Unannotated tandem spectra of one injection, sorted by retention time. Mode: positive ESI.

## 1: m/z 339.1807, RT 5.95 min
95.0492 36
99.0441 42
107.0856 38
109.0648 31
111.0804 33
119.0856 29
123.0803 36
135.0802 30
149.0961 31
151.0752 30
275.1644 28
303.1589 42
321.1691 50
339.1761 100

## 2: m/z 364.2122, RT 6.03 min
95.0855 22
107.0855 24
125.0597 100
127.0389 29
135.0804 26
135.1168 22
137.1324 21
163.1117 36
173.0960 23
180.1382 40
185.0808 27
203.1430 22
328.1913 23
364.2147 55

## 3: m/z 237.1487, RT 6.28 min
107.0855 7
133.1011 7
135.0804 8
159.1168 17
161.0961 10
163.0753 14
177.0910 7
177.1272 13
181.0858 9
191.1065 7
201.1274 7
219.1034 7
219.1379 28
237.1455 100

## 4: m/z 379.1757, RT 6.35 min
81.0700 30
95.0491 31
107.0856 33
109.0648 33
121.1012 30
123.0803 30
145.1010 29
151.0754 28
189.0907 38
315.1589 40
333.1699 30
343.1537 40
361.1643 64
379.1721 100

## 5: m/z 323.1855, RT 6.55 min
95.0491 21
99.0441 21
107.0856 21
109.0648 26
109.1012 20
119.0856 18
123.0804 19
137.0597 19
149.0962 18
151.0753 25
161.0961 17
287.1640 24
305.1748 32
323.1832 100

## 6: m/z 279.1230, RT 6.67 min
93.0700 53
99.0441 86
109.0648 62
119.0855 62
145.1012 68
159.1169 92
187.1117 58
189.1273 97
215.1069 75
219.1378 100
233.1165 55
261.1129 71
261.1488 83
279.1248 83

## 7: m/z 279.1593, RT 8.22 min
107.0855 28
133.1010 27
145.1011 32
159.1169 26
173.1324 27
187.1118 27
205.1226 26
215.1428 32
219.1379 38
233.1173 26
233.1534 39
243.1378 29
261.1479 61
279.1557 100

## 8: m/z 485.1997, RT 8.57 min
81.0700 33
93.0699 25
95.0856 34
107.0856 38
109.1011 30
119.0856 27
120.0807 25
121.1012 31
123.0803 25
133.1010 25
145.1012 30
226.2532 25
295.1151 30
485.2025 100

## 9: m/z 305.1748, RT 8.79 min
81.0700 21
93.0698 17
95.0855 20
105.0699 17
107.0854 26
109.0648 20
109.1012 32
119.0854 19
121.1011 18
145.1011 19
245.1538 18
247.1231 23
287.1649 36
305.1725 100

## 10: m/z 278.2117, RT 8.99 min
91.0542 23
105.0700 21
107.0855 13
117.0696 27
119.0853 12
120.0806 17
131.0855 18
134.0961 13
145.1010 14
201.1637 28
218.1904 100
243.1382 14
260.1694 12
260.2013 41

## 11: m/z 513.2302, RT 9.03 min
81.0701 53
93.0700 53
95.0857 69
107.0855 73
109.0649 61
109.1014 76
119.0855 63
133.1017 53
135.0804 57
145.1011 52
149.0963 55
227.0888 65
309.1313 100
327.1412 64

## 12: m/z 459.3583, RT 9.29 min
81.0700 62
93.0699 52
95.0855 72
107.0855 71
109.0649 43
109.1012 71
119.0856 71
121.1012 52
133.1011 69
145.1011 45
147.1168 45
175.1118 46
189.1241 63
459.3577 100

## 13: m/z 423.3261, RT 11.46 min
81.0700 13
83.0856 8
95.0854 15
109.1012 11
173.0961 17
183.1166 9
199.1115 58
209.1324 9
237.1273 22
251.1431 12
265.1583 25
377.3209 9
405.3151 71
423.3301 100

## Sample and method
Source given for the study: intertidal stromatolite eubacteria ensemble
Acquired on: Q Exactive
Sample: setting: stromatolite barrage pool; site: S7; method: C18 reverse phase, positive ESI, Q Exactive; material: pool water (dissolved organic matter)
Title: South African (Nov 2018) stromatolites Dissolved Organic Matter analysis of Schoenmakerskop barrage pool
